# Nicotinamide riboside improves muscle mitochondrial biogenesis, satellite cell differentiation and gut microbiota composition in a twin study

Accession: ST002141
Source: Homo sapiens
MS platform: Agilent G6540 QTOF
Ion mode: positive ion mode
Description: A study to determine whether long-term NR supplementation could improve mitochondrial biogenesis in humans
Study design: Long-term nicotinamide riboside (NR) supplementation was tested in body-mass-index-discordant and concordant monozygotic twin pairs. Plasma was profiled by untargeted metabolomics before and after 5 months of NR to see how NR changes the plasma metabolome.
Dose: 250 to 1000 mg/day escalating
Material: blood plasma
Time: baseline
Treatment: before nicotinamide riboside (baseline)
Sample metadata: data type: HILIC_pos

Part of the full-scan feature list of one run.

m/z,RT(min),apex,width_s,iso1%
413.267,5.67,1.8e3,4,-
90.976,5.67,1.6e3,3,-
362.927,5.67,1.6e3,2,-
199.130,5.67,1.5e3,4,-
294.938,5.67,1.4e3,3,-
250.177,5.67,1.2e3,4,-
163.117,5.67,1.1e3,4,-
105.042,5.67,1.1e3,5,-
199.631,5.67,8.3e2,2,-
469.393,5.67,4.8e2,21,-
127.051,5.68,7.3e2,4,-
277.090,5.69,1.1e3,2,-
339.038,5.69,9.6e2,12,-
189.123,5.69,7.8e2,3,-
133.981,5.69,5.4e2,3,-
251.182,5.69,4.6e2,3,-
125.107,5.70,1.9e3,15,-
56.049,5.70,1.2e3,6,-
134.967,5.70,6.7e2,3,-
435.321,5.70,6.1e2,11,-
256.175,5.70,5.0e2,6,-
229.196,5.70,4.7e2,4,-
425.363,5.70,4.5e2,5,-
231.145,5.71,2.3e3,2,-
114.055,5.71,7.9e2,3,-
237.232,5.71,5.6e2,17,-
679.511,5.71,4.7e2,36,-
160.098,5.71,4.7e2,7,-
707.488,5.71,4.4e2,6,-
394.164,5.71,4.2e2,3,-
784.529,5.72,8.7e2,5,51
460.112,5.72,7.9e2,4,-
203.103,5.72,7.8e2,6,-
150.112,5.72,7.0e2,14,-
111.092,5.72,4.9e2,5,-
317.056,5.73,2.0e3,8,-
138.059,5.73,6.3e2,14,-
537.531,5.73,5.5e2,4,-
438.131,5.73,4.9e2,7,-
219.134,5.74,8.4e2,5,-
147.023,5.74,7.7e2,2,-
658.512,5.74,4.5e2,11,-
148.097,5.75,6.1e2,6,-
312.326,5.75,4.8e2,11,-
295.211,5.76,6.7e2,12,-
428.338,5.76,4.7e2,12,-
155.081,5.76,4.4e2,8,-
249.156,5.77,1.9e3,3,-
470.109,5.77,8.1e2,3,-
395.357,5.77,6.4e2,13,-
448.131,5.77,5.7e2,3,-
115.049,5.77,4.9e2,3,-
115.086,5.77,4.9e2,16,-
136.048,5.78,2.2e3,4,-
114.066,5.78,1.3e3,4,-
794.523,5.78,8.1e2,4,47
584.472,5.78,7.7e2,10,37
483.412,5.78,5.9e2,13,-
208.133,5.78,5.4e2,20,-
159.113,5.79,1.1e3,4,-
415.089,5.79,6.9e2,4,-
336.314,5.79,6.6e2,18,-
377.321,5.79,4.3e2,5,-
130.159,5.81,1.9e3,42,-
309.226,5.81,4.5e2,10,-
251.159,5.81,4.1e2,6,-
409.374,5.82,6.2e2,7,-
158.964,5.82,5.2e2,10,-
173.079,5.82,4.6e2,6,-
80.948,5.82,4.4e2,9,-
259.092,5.82,4.3e2,7,-
435.321,5.84,8.7e2,7,-
162.076,5.84,7.7e2,3,-
428.086,5.84,5.3e2,4,-
112.038,5.84,4.3e2,10,-
161.092,5.85,1.9e3,3,-
406.103,5.85,1.0e3,3,-
428.389,5.85,6.9e2,3,-
752.501,5.85,6.1e2,2,-
416.148,5.85,5.6e2,3,-
181.133,5.85,5.0e2,5,-
229.197,5.85,4.9e2,6,-
784.523,5.85,4.8e2,5,-
86.060,5.86,1.8e3,2,-
180.087,5.86,1.4e3,9,-
199.129,5.86,9.1e2,3,-
114.055,5.86,9.0e2,4,-
425.368,5.86,4.8e2,4,-
211.104,5.87,1.5e3,2,-
223.154,5.87,5.9e2,24,-
142.097,5.87,5.1e2,12,-
178.107,5.87,4.3e2,6,-
198.087,5.89,2.7e3,2,-
364.340,5.89,1.1e3,14,-
213.125,5.89,9.3e2,4,-
336.311,5.89,6.3e2,10,-
173.079,5.89,5.6e2,5,-
707.490,5.89,5.5e2,7,-
155.082,5.89,4.9e2,20,-
322.286,5.90,4.4e2,24,-
140.044,5.91,1.0e3,2,-
188.103,5.91,8.5e2,3,-
308.294,5.91,8.5e2,13,-
151.048,5.91,7.9e2,2,-
664.456,5.91,6.5e2,28,-
152.118,5.91,4.9e2,10,-
147.113,5.92,2.7e3,4,-
76.039,5.92,6.6e2,2,-
246.146,5.92,4.2e2,2,-
122.054,5.93,8.3e2,16,-
256.175,5.93,5.9e2,10,-
658.506,5.93,5.2e2,11,-
146.081,5.93,5.1e2,7,-
203.064,5.93,4.7e2,17,-
111.056,5.93,4.1e2,11,-
132.102,5.94,1.5e3,16,-
295.208,5.94,6.7e2,6,-
195.186,5.94,4.8e2,14,-
148.111,5.94,4.5e2,7,-
157.170,5.95,1.4e3,32,-
261.146,5.95,1.3e3,2,-
148.097,5.95,1.3e3,4,-
330.239,5.96,1.0e3,4,-
383.398,5.96,8.3e2,26,-
527.434,5.96,7.6e2,26,-
242.222,5.96,4.7e2,5,-
166.085,5.97,4.3e2,7,-
555.170,5.98,1.1e3,2,-
176.104,5.98,1.0e3,10,-
239.149,5.98,8.4e2,32,-
251.184,5.98,6.7e2,20,-
428.335,5.98,6.5e2,9,-
171.077,5.99,2.1e3,21,-
198.159,5.99,1.2e3,6,-
556.441,5.99,9.2e2,42,-
189.087,5.99,7.6e2,5,-
707.492,5.99,6.3e2,10,-
145.075,5.99,5.7e2,9,-
538.535,5.99,4.6e2,2,-
128.081,5.99,4.2e2,18,-
242.285,6.00,2.4e3,205,-
164.029,6.00,2.0e3,3,-
173.092,6.00,1.5e3,4,-
452.394,6.00,1.3e3,65,-
350.327,6.00,1.3e3,18,-
458.094,6.00,9.5e2,2,-
210.160,6.00,6.5e2,8,-
196.126,6.00,6.3e2,6,-
141.066,6.00,5.0e2,9,-
226.181,6.00,4.6e2,6,-
333.298,6.00,4.2e2,19,-
395.168,6.00,4.2e2,4,-
189.123,6.01,1.3e3,2,-
395.359,6.01,7.5e2,3,-
436.112,6.01,6.2e2,2,-
565.565,6.01,4.7e2,17,-
571.465,6.01,4.4e2,6,-
216.971,6.01,4.2e2,10,-
197.090,6.02,1.1e3,3,-
227.154,6.02,6.4e2,5,-
229.199,6.02,5.8e2,11,-
644.494,6.02,4.9e2,16,-
335.095,6.02,4.8e2,4,-
425.368,6.02,4.3e2,7,-
203.112,6.03,1.3e3,3,-
226.160,6.03,7.8e2,51,-
114.055,6.03,6.3e2,8,-
310.310,6.04,1.9e3,87,-
295.132,6.04,7.0e2,4,-
658.508,6.04,6.7e2,5,-
226.178,6.04,4.7e2,5,-
279.158,6.04,4.5e2,6,-
311.313,6.05,7.4e2,10,-
453.397,6.05,4.7e2,27,-
237.232,6.05,4.5e2,4,-
184.072,6.06,1.9e3,4,-
272.232,6.06,6.1e2,16,-
336.320,6.06,6.0e2,8,-
158.964,6.06,5.9e2,15,-
143.154,6.06,4.5e2,5,-
181.170,6.06,4.4e2,9,-
182.985,6.06,4.3e2,10,-
133.077,6.07,5.8e2,10,-
160.097,6.07,5.0e2,5,-
134.967,6.07,4.5e2,8,-
222.113,6.08,8.2e2,37,-
497.423,6.08,4.0e2,17,-
540.447,6.09,1.0e3,47,-
116.071,6.09,6.3e2,6,-
90.935,6.09,4.0e2,30,-
438.379,6.10,2.2e3,132,-
227.174,6.10,7.8e2,21,-
413.266,6.10,7.2e2,13,-
150.113,6.10,6.6e2,32,-
279.686,6.10,4.7e2,4,-
181.133,6.10,4.4e2,11,-
513.417,6.10,4.1e2,35,-
784.526,6.10,4.1e2,21,-
188.092,6.11,1.4e3,2,-
382.380,6.11,1.1e3,18,-
